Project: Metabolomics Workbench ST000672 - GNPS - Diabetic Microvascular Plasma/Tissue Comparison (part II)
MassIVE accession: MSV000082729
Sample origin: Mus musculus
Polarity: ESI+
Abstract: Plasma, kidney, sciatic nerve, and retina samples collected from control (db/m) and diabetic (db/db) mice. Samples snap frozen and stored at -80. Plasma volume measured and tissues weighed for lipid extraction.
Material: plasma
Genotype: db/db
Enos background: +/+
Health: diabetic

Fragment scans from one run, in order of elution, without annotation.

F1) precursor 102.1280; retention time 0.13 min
strong (>30%): 60.0441 60.0804
weak (<5%): 58.0651

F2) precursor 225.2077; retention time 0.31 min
strong (>30%): 102.1234
medium (5-30%): 60.0810 88.1091 120.0760 137.0645 148.0315 162.0467 165.0578 166.0418 180.0573 207.0638 208.0521
weak (<5%): 65.0373 91.0512 92.0459 136.0723 141.0576 165.0822 166.0777 179.0747 183.0702 183.1052 207.0961 208.0854

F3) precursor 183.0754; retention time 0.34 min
strong (>30%): 137.0648 165.0580
medium (5-30%): 65.0374 92.0448 120.0388 123.0538 123.0781 137.1010 138.0473 138.0698 165.0800 165.0984 166.0529 166.0615
weak (<5%): 67.0533 82.0615 109.0656 109.0741 110.0750 113.0781 123.0924 124.0449 141.0666 148.0307 166.0404

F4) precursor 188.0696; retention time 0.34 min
strong (>30%): 105.9946 118.0688 160.0755 170.1193
medium (5-30%): 91.0597 104.9951 128.1054 132.0532 153.0914 171.0990
weak (<5%): 125.0944 130.0875 142.1229

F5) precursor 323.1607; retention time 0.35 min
strong (>30%): 262.9797
medium (5-30%): 57.0729 82.9446 104.9945 135.0014 149.0185 205.0471 233.1098 235.0868 239.0978 239.1104 240.8741 241.0384 241.0969 263.0641 263.0943 263.1218 264.9358 265.0323 265.0934 265.1101 277.1269 305.1629
weak (<5%): 114.8888 180.9754 203.0158 207.0260 209.0825 223.1000 235.1292 238.1158 240.9343 261.1246 263.1365 280.0920 305.1386

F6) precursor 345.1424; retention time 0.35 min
strong (>30%): 345.1400
medium (5-30%): 104.9936 180.9659 262.9250 262.9806
weak (<5%): 98.9205 144.9240 150.9768 164.9934 181.0245 199.0315 203.0563 213.0512 225.0026 242.0868 246.9529 246.9918 260.9307 262.1588 263.0251 263.0476 263.0647 263.1326 271.0921 271.1066 285.0380 285.0867 287.0905 327.1304 328.0770 328.2132

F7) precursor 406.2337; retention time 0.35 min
strong (>30%): 242.1049 263.9948 302.0209 304.1656 322.1777 323.9891 324.0495 346.0108 346.1351 361.9460 362.1233 389.2251
medium (5-30%): 123.0514 123.0804 164.9964 176.0639 181.0751 209.1182 220.1133 227.1171 242.0562 263.0199 310.1135 324.0932 324.1161 324.1275 324.1390 324.1561 327.1214 328.1260 345.9235 345.9419 346.0338 346.1500 371.1958 388.1677

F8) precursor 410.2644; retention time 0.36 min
strong (>30%): 166.0906 245.0578 245.9538 246.0599 246.1161 259.0998 262.9791 270.0057 328.0906 328.1313 334.1375 350.1158 350.1680 392.1893 393.1762 410.2593
medium (5-30%): 80.9490 113.0820 155.0703 157.0892 186.9971 188.0079 204.0689 238.1045 245.1557 246.0875 261.1337 261.9943 308.9588 320.1024 328.0411 328.0730 352.1876 372.0965 393.1613 393.2012

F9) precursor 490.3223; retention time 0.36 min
strong (>30%): 490.3248
medium (5-30%): 315.0976 316.1053 326.0512 326.1000 326.1598 332.0716 415.1826 455.2582 473.2903
weak (<5%): 59.0525 89.0619 103.0805 104.1032 133.0859 160.0413 162.0186 177.1105 229.0921 236.1245 250.0238 261.1109 283.1510 284.9731 296.0836 309.1176 315.0806 317.2025 331.0748 339.1345 392.1362 392.1781 408.2150 429.1411 430.1505 473.2072

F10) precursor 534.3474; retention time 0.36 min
strong (>30%): 534.3499
medium (5-30%): 279.0996 286.1323 288.1581 452.1285 452.1895 499.3034
weak (<5%): 136.9412 186.9952 198.0779 263.1298 272.1043 278.1419 280.0979 288.0879 296.0982 299.1137 310.1085 315.0987 331.0645 332.0797 334.0399 351.1421 370.0758 384.1405 402.1974 432.1815 436.0795 436.1959 452.0589 452.1414 474.0552 474.0719 474.1224 517.3188 517.3425

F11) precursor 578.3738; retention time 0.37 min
strong (>30%): 578.3751
medium (5-30%): 136.9397 218.9412 234.9172 300.9402 315.0904 316.0999 316.9224 331.0688 332.0722 338.1541 398.0995 414.0746 414.0940 480.1041 480.9311 496.1074 496.2039 496.8994 518.1036 518.1913 561.3228 561.3464
weak (<5%): 112.8940 311.1060 333.0629 382.1638 382.9572 398.1638 398.9217 414.0511 480.1607 496.0808 517.1114 534.2734 561.2847

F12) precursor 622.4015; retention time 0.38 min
strong (>30%): 622.3987
medium (5-30%): 294.8773 331.0700 376.9259
weak (<5%): 180.9634 262.9704 300.9457 303.1034 315.0998 332.0748 334.0775 338.1385 344.9663 345.1338 360.9499 360.9693 368.1739 381.1565 382.1389 397.1805 458.8510 458.9284 524.1832 524.9341 524.9556 540.1816 540.8578 540.9133 540.9521 562.1662 562.2197 562.2471 562.8692 587.3653 605.2899 605.3738
